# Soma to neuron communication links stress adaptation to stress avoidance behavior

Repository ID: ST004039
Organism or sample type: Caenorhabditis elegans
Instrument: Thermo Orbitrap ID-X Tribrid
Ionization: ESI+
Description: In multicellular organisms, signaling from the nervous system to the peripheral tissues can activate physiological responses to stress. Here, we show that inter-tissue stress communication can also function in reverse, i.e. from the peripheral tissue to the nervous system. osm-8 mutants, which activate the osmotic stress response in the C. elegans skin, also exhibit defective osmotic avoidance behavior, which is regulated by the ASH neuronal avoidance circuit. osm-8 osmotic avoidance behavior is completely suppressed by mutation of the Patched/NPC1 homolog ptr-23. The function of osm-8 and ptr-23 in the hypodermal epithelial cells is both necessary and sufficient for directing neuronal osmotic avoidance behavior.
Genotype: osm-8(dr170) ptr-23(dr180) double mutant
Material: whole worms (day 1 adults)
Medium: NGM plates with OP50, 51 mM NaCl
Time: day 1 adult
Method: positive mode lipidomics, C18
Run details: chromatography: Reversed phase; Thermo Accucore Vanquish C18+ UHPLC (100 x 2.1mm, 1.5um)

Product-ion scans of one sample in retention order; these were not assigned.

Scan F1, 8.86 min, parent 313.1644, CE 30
55.9485 ... 84;
71.4684 ... 100;
72.3210 ... 83;
75.6624 ... 84;
86.3098 ... 84;
97.8675 ... 79;
246.5911 ... 82

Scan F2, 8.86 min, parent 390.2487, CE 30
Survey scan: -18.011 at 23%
117.8953 ... 19;
149.0228 ... 100;
200.2182 ... 20;
217.0045 ... 20

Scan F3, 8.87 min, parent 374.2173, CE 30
53.6111 ... 82;
58.1899 ... 77;
73.4487 ... 87;
102.4667 ... 79;
108.6283 ... 82;
114.2012 ... 76;
122.8816 ... 87;
140.8548 ... 79;
149.3496 ... 80;
152.7936 ... 86;
163.3584 ... 100;
182.5271 ... 76;
348.9947 ... 82

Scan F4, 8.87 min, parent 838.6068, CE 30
184.0735 ... 100;
224.1099 ... 11;
369.0052 ... 12;
504.4835 ... 10;
623.5142 ... 11

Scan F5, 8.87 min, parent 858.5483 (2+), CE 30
184.0739 ... 100;
202.1077 ... 41;
313.8724 ... 25

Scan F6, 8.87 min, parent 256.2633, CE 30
74.4134 ... 17;
81.8526 ... 15;
88.3663 ... 15;
98.7549 ... 18;
256.2625 ... 100

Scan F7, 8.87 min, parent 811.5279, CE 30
86.0963 ... 22;
146.9818 ... 6;
162.8843 ... 6;
184.0732 ... 100;
185.0762 ... 20;
186.0785 ... 7;
341.1758 ... 6;
359.0962 ... 6;
475.1064 ... 6;
490.3305 ... 19;
524.3154 ... 17;
631.4637 ... 8

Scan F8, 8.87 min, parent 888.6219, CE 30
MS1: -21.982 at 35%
152.6167 ... 9;
161.2348 ... 9;
184.0731 ... 100;
187.8284 ... 9;
343.5951 ... 11

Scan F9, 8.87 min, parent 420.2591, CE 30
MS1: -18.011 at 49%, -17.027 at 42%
64.4453 ... 95;
69.6840 ... 94;
79.4627 ... 81;
172.8797 ... 88;
299.6464 ... 89;
381.3290 ... 100

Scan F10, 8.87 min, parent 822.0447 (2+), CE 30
162.5158 ... 6;
182.6719 ... 7;
184.0734 ... 100;
184.5752 ... 7;
185.0770 ... 19;
186.0793 ... 21;
305.3303 ... 7;
490.3296 ... 10;
524.3116 ... 17;
525.3183 ... 11;
631.4703 ... 16;
755.4697 ... 9

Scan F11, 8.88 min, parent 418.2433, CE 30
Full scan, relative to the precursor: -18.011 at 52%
57.2534 ... 65;
144.0010 ... 72;
171.5477 ... 75;
247.5989 ... 97;
337.7982 ... 100

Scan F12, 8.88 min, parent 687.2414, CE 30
123.1168 ... 100;
202.1074 ... 75;
214.1544 ... 68;
529.8496 ... 69

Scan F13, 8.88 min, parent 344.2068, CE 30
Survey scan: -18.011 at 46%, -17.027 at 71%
62.7966 ... 84;
63.3840 ... 88;
90.3940 ... 84;
113.2988 ... 100;
155.2789 ... 77;
182.2394 ... 82;
241.0450 ... 91;
313.0017 ... 94

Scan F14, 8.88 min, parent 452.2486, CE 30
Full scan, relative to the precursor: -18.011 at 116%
72.2016 ... 84;
76.4357 ... 79;
95.8380 ... 83;
108.5752 ... 100;
144.8404 ... 88;
212.2065 ... 91

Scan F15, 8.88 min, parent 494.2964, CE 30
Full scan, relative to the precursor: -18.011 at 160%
85.8727 ... 96;
182.2353 ... 94;
262.8036 ... 100;
367.2823 ... 86

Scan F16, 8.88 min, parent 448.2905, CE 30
76.0832 ... 86;
84.0215 ... 74;
88.1121 ... 100;
163.8298 ... 78;
203.7706 ... 95

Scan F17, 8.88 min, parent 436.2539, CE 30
50.8906 ... 89;
65.2177 ... 93;
112.4372 ... 86;
112.6936 ... 89;
114.3759 ... 100

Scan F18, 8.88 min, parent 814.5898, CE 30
86.0963 ... 19;
95.0853 ... 2;
146.9816 ... 49;
184.0731 ... 7;
325.2733 ... 7;
487.2226 ... 4;
609.4882 ... 9;
631.4693 ... 100;
632.4731 ... 12;
755.4618 ... 31;
756.4669 ... 4

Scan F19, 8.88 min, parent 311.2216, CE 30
57.1636 ... 100;
160.3929 ... 92;
172.9972 ... 98

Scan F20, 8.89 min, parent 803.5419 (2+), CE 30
184.0731 ... 100;
185.0766 ... 4;
300.8371 ... 3;
377.6378 ... 3;
490.3287 ... 7;
524.3147 ... 12;
548.3151 ... 3;
619.4681 ... 4;
620.4755 ... 17;
631.4705 ... 20;
632.4796 ... 5;
729.5860 ... 3;
744.4664 ... 6;
755.4648 ... 11;
792.5572 ... 5;
803.5305 ... 6;
814.5365 ... 14;
815.5370 ... 7;
1042.5300 ... 4;
1182.7246 ... 3

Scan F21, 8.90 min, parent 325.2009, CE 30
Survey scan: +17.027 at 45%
51.5273 ... 100;
55.4232 ... 77;
62.2636 ... 76;
66.3395 ... 75;
73.2289 ... 81;
83.4656 ... 91;
94.7163 ... 80;
115.1290 ... 98;
123.0800 ... 86;
263.6677 ... 87

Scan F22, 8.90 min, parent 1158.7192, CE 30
123.1175 ... 96;
151.8210 ... 27;
154.8965 ... 30;
166.1596 ... 100;
202.1072 ... 51;
216.1232 ... 54;
367.2580 ... 38;
813.0378 ... 33;
1034.8523 ... 35;
1133.7162 ... 37;
1140.7335 ... 46;
1141.2366 ... 88

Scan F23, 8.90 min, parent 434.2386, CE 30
119.5876 ... 83;
146.3134 ... 100;
150.1604 ... 82;
151.0048 ... 75;
249.8177 ... 84;
383.6426 ... 80

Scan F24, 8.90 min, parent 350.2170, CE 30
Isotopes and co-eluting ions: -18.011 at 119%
72.3212 ... 79;
124.2601 ... 96;
146.0276 ... 93;
152.8920 ... 100;
225.3927 ... 100;
238.8840 ... 85

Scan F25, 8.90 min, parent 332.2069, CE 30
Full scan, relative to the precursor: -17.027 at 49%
78.6165 ... 92;
103.0419 ... 82;
121.5034 ... 100;
199.4475 ... 100;
201.5488 ... 92

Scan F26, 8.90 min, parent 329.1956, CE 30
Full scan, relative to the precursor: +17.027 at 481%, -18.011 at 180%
163.4730 ... 100

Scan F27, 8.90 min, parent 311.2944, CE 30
128.0686 ... 79;
216.1176 ... 100

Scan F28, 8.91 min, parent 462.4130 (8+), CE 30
313.4249 ... 77;
389.7661 ... 93;
493.8730 ... 82;
586.1660 ... 78;
601.8615 ... 84;
701.0334 ... 78;
818.4673 ... 77;
842.8405 ... 85;
932.0421 ... 83;
966.3727 ... 89;
1099.3615 ... 88;
1557.3762 ... 88;
1576.9822 ... 91;
1620.4290 ... 87;
1774.3435 ... 78;
1797.9216 ... 82;
1886.1368 ... 76;
2353.2754 ... 82;
2668.0378 ... 100;
2715.1812 ... 88;
3191.5447 ... 85;
3266.8672 ... 97

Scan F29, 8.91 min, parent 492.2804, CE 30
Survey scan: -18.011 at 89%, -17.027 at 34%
53.9192 ... 100;
73.0858 ... 90;
334.3652 ... 84;
349.3705 ... 80

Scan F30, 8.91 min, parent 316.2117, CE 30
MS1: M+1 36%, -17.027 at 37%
53.5435 ... 67;
70.3435 ... 64;
74.1758 ... 53;
74.8608 ... 54;
87.6851 ... 55;
88.7246 ... 57;
100.0846 ... 59;
127.7113 ... 51;
131.4946 ... 58;
238.7307 ... 63;
305.4367 ... 62;
316.2147 ... 100
